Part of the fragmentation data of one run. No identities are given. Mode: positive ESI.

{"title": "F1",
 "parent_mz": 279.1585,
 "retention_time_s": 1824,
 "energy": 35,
 "ions": {"149.0011": 36, "166.8982": 6, "204.8273": 100, "237.9425": 9, "243.1958": 6, "261.2198": 9}}

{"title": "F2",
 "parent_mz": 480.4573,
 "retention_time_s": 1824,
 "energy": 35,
 "ions": {"158.8273": 13, "229.7788": 30, "336.3048": 24, "405.9000": 15, "419.8826": 20, "433.8183": 32, "437.7829": 13, "441.9945": 41, "452.4470": 27, "460.2232": 22, "462.1642": 100, "463.3716": 18}}

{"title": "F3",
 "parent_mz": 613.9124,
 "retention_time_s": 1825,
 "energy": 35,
 "ions": {"299.0997": 26, "575.8110": 62, "595.1006": 31, "595.7572": 29, "601.6270": 34, "604.1534": 100}}

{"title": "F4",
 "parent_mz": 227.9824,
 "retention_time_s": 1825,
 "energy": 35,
 "ions": {"186.9248": 100, "209.1785": 6}}

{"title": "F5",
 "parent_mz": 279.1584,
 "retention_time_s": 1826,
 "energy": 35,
 "ions": {"149.0002": 25, "166.9643": 10, "204.8770": 100, "237.7377": 5, "261.1634": 8}}

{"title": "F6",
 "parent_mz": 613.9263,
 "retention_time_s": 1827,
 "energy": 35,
 "ions": {"348.6989": 20, "407.1035": 55, "559.5806": 20, "572.9724": 31, "596.8026": 32, "597.4516": 43, "605.2354": 100}}

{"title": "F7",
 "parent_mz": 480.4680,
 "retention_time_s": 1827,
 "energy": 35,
 "ions": {"327.1795": 35, "380.7112": 13, "382.2012": 12, "387.9950": 25, "407.1884": 8, "434.0383": 16, "438.0289": 23, "440.0335": 12, "443.6950": 12, "448.8511": 19, "450.4227": 17, "458.9054": 100, "461.8597": 13, "462.9647": 22}}

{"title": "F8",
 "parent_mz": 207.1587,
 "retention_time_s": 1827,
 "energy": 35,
 "ions": {"89.0137": 25, "132.9476": 58, "145.0699": 36, "151.1000": 100, "189.0929": 14}}

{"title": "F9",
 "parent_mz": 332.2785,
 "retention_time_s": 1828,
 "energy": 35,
 "ions": {"223.1326": 13, "268.8151": 13, "272.7906": 8, "285.7465": 44, "287.0406": 20, "288.9829": 10, "290.9636": 22, "291.9380": 13, "295.9509": 8, "303.9498": 11, "307.9643": 11, "313.8769": 100, "314.9557": 15, "323.7028": 18}}

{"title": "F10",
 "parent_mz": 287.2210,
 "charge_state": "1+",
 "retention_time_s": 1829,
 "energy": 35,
 "ions": {"147.0809": 16, "175.0173": 48, "187.1655": 15, "191.0058": 11, "215.0066": 13, "217.1412": 12, "223.0016": 18, "224.9111": 68, "245.2657": 15, "245.9633": 34, "269.1903": 100, "270.0667": 33, "272.0927": 11, "280.7323": 15}}

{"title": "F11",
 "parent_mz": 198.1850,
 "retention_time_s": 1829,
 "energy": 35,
 "ions": {"68.9105": 51, "78.9783": 25, "80.9247": 41, "82.9191": 100, "92.9775": 36, "95.0291": 47, "97.0406": 93, "100.0286": 31, "107.0479": 51, "110.9928": 41, "114.0155": 29, "120.9598": 69, "128.1020": 24, "180.0615": 26}}

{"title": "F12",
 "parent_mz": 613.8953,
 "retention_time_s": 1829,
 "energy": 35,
 "ions": {"297.8569": 45, "354.7247": 37, "432.8561": 26, "483.2267": 93, "570.3140": 66, "571.4962": 45, "590.6254": 29, "595.1782": 34, "596.0045": 100, "599.3486": 34, "600.4539": 48}}

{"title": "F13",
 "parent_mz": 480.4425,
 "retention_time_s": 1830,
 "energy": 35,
 "ions": {"328.9635": 26, "417.3545": 19, "434.3500": 33, "438.6746": 25, "447.4234": 24, "448.7732": 22, "460.0669": 43, "461.9251": 100, "462.9729": 23}}

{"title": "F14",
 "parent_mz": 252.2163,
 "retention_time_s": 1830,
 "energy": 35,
 "ions": {"150.9892": 6, "189.1170": 6, "207.1315": 100, "210.9364": 48, "228.8727": 6, "234.0364": 30}}

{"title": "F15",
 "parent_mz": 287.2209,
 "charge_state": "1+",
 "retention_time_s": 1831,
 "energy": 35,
 "ions": {"110.9053": 15, "125.0085": 19, "163.0245": 71, "174.8808": 47, "187.0497": 17, "188.9719": 32, "199.0723": 46, "224.8217": 69, "231.1418": 17, "241.1431": 15, "243.1227": 18, "245.7357": 96, "255.2929": 15, "269.1953": 100}}

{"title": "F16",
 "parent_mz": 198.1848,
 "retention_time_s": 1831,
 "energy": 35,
 "ions": {"66.9671": 21, "68.9275": 42, "81.0007": 55, "82.9156": 97, "92.9804": 46, "94.9634": 45, "97.0061": 100, "100.0027": 35, "107.0211": 56, "111.0435": 32, "114.0217": 25, "121.0381": 55, "128.0410": 24, "180.0176": 25}}

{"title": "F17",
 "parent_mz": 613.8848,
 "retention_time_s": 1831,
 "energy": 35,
 "ions": {"283.1586": 90, "297.1654": 100, "356.2321": 40, "359.0452": 95, "521.6996": 53}}

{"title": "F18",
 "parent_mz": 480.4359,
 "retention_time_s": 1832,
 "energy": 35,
 "ions": {"241.2733": 27, "283.8587": 47, "308.1608": 55, "381.7905": 43, "388.3090": 38, "406.7195": 38, "417.3781": 56, "438.9641": 87, "452.9326": 48, "454.7583": 93, "462.1401": 100, "463.2869": 41, "464.2965": 50}}

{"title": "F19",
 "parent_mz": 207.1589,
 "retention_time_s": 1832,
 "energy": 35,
 "ions": {"88.8981": 22, "133.0947": 48, "137.1483": 4, "145.0564": 30, "151.0865": 100, "189.0633": 12}}

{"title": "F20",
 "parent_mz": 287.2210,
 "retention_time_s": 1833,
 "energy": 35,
 "ions": {"108.9925": 12, "125.1349": 17, "132.9273": 17, "163.0268": 18, "174.8423": 53, "199.1835": 27, "214.9237": 22, "222.8817": 34, "224.9150": 35, "231.2741": 17, "245.1367": 16, "250.9139": 11, "269.2819": 100, "271.0452": 17}}

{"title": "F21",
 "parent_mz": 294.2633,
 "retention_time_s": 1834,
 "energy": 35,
 "ions": {"249.0147": 100, "276.0375": 4}}

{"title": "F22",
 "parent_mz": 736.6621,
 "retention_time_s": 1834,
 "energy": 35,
 "ions": {"507.5176": 100, "638.0468": 39, "659.8709": 62, "693.9232": 78, "708.6696": 86, "718.3667": 39}}

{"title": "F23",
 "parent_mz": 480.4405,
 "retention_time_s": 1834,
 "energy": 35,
 "ions": {"188.8250": 23, "224.1722": 28, "383.8243": 28, "417.3042": 27, "424.6946": 62, "433.6992": 58, "434.8993": 16, "436.7400": 21, "461.9774": 100, "462.9547": 71}}

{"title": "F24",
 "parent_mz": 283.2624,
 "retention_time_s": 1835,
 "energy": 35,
 "ions": {"95.0307": 18, "106.9303": 6, "109.0610": 14, "123.0152": 9, "134.9957": 30, "137.1178": 6, "149.0867": 12, "151.1505": 6, "163.0613": 11, "165.1573": 6, "183.0899": 6, "241.1414": 10, "265.1799": 100, "266.9774": 14}}

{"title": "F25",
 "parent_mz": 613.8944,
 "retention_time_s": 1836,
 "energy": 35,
 "ions": {"303.0508": 71, "355.8306": 100, "551.6274": 71, "553.7579": 42, "568.0433": 54, "572.6431": 50, "597.3126": 62}}

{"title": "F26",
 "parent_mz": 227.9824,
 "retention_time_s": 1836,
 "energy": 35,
 "ions": {"186.8857": 100, "191.0877": 5, "209.1476": 15, "210.0155": 16}}

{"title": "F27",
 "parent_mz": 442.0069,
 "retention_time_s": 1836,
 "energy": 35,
 "ions": {"129.0999": 9, "184.1419": 20, "268.9726": 8, "282.8812": 12, "356.3501": 17, "368.0669": 100, "385.9581": 15, "395.6848": 50, "398.0407": 13, "399.0161": 13, "424.3894": 35, "425.0264": 19}}

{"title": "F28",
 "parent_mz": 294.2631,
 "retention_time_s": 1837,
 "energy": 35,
 "ions": {"249.0480": 100}}

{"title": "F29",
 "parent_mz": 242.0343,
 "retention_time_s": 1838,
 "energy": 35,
 "ions": {"80.9831": 6, "94.9719": 7, "109.1259": 5, "134.9524": 5, "157.0754": 6, "158.2028": 5, "185.1376": 5, "196.0638": 7, "197.0368": 5, "200.9830": 100, "205.1990": 6, "206.2155": 5, "223.1805": 17, "224.0118": 30}}

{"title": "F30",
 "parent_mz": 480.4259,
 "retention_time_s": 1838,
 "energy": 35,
 "ions": {"235.0833": 37, "373.2300": 55, "407.7288": 23, "420.9261": 72, "433.9396": 100, "435.2586": 55, "436.8671": 98, "445.1760": 43, "452.8449": 29, "461.7294": 90, "468.3293": 62}}

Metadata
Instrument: LTQ-FT (Thermo Fisher Scientific)
This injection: blank injection
Dataset: LC-MS analysis of parsley
